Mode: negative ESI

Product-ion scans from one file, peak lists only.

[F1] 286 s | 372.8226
strong (>30%): 372.823
medium (5-30%): 126.905 202.079

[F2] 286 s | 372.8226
strong (>30%): 372.823
medium (5-30%): 126.905 202.079 328.127

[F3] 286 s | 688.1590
strong (>30%): 80.917 229.965
medium (5-30%): 78.919 202.079
weak (<5%): 227.966

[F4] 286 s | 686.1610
strong (>30%): 78.919 227.967
medium (5-30%): 202.079

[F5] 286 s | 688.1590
strong (>30%): 686.161 688.159

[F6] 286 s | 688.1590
strong (>30%): 229.965
medium (5-30%): 80.917 227.967
weak (<5%): 202.079

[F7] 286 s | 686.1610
strong (>30%): 227.967
medium (5-30%): 78.919

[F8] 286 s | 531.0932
strong (>30%): 531.094

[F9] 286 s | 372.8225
strong (>30%): 126.905 372.823

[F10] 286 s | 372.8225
strong (>30%): 126.905 372.823
medium (5-30%): 202.079

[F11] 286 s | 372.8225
strong (>30%): 372.823
medium (5-30%): 126.905
weak (<5%): 202.079

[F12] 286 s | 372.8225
strong (>30%): 372.823
medium (5-30%): 126.905 328.127

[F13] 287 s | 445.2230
strong (>30%): 445.223

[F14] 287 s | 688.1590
strong (>30%): 229.965
medium (5-30%): 80.917 227.967
weak (<5%): 202.079

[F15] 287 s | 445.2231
strong (>30%): 117.019 445.223

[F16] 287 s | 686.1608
strong (>30%): 227.967
medium (5-30%): 78.919
weak (<5%): 202.079

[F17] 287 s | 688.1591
strong (>30%): 80.917 229.964
medium (5-30%): 78.919 202.079
weak (<5%): 227.966

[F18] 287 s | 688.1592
strong (>30%): 229.964
medium (5-30%): 80.917 227.967
weak (<5%): 202.079

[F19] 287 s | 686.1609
strong (>30%): 78.919 227.967
medium (5-30%): 202.079

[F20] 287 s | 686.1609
strong (>30%): 227.967
medium (5-30%): 78.919

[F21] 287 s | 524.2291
strong (>30%): 524.229

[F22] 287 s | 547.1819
strong (>30%): 88.988 89.024
medium (5-30%): 60.993 202.079

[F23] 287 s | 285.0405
strong (>30%): 285.040
weak (<5%): 202.079

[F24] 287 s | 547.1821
strong (>30%): 88.988 89.024
medium (5-30%): 202.079

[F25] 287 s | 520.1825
strong (>30%): 61.988
medium (5-30%): 202.079

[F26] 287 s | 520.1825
strong (>30%): 61.988
weak (<5%): 202.079

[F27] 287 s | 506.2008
strong (>30%): 503.192
medium (5-30%): 504.196

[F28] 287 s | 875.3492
strong (>30%): 875.349

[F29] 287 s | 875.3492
strong (>30%): 355.155 373.166 417.155
medium (5-30%): 117.020 202.079 255.139 267.175 311.165 356.158
weak (<5%): 211.149 251.144

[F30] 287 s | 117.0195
strong (>30%): 73.030 117.020

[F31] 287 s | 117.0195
strong (>30%): 73.030 117.020

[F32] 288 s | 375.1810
strong (>30%): 375.181

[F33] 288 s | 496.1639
strong (>30%): 175.028 202.079 458.191

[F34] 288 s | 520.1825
strong (>30%): 61.988
medium (5-30%): 202.079

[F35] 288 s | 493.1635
strong (>30%): 457.187

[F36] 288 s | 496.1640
strong (>30%): 457.187
medium (5-30%): 179.056 181.072 202.079 458.190 459.193 493.163
weak (<5%): 101.024 161.046 494.167

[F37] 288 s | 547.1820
strong (>30%): 88.988 89.024 202.079
medium (5-30%): 60.993

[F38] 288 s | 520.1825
strong (>30%): 61.989

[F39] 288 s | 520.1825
strong (>30%): 61.988
medium (5-30%): 202.079

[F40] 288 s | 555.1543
strong (>30%): 96.960
medium (5-30%): 202.079

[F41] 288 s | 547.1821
strong (>30%): 88.988 89.024
medium (5-30%): 202.079

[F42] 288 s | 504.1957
strong (>30%): 503.192 504.196

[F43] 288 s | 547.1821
strong (>30%): 88.988 89.024
medium (5-30%): 60.993 202.079 318.011 457.185

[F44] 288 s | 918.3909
strong (>30%): 915.381 916.385
weak (<5%): 918.390

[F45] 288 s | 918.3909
strong (>30%): 117.019 457.186 458.190 459.193 460.196
medium (5-30%): 118.023 202.079 313.181 314.184 315.187

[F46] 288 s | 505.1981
strong (>30%): 457.187 503.192
medium (5-30%): 202.079 458.190 493.163 505.198
weak (<5%): 459.193

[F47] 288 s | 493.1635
strong (>30%): 493.162 493.237

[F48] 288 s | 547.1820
strong (>30%): 88.988 89.024
medium (5-30%): 202.079

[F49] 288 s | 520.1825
strong (>30%): 61.988
medium (5-30%): 202.079

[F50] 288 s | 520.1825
strong (>30%): 61.988

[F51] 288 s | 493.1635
strong (>30%): 457.186 493.161

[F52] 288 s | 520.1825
strong (>30%): 61.988
medium (5-30%): 202.079

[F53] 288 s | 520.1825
strong (>30%): 61.988
weak (<5%): 202.079

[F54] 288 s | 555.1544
strong (>30%): 96.960
medium (5-30%): 202.079

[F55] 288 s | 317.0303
strong (>30%): 317.030

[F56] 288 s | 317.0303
strong (>30%): 317.030
medium (5-30%): 299.020

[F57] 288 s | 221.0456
strong (>30%): 221.046

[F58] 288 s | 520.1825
strong (>30%): 61.988
medium (5-30%): 202.079

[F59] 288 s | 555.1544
strong (>30%): 61.988 96.960

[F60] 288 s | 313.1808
strong (>30%): 313.181
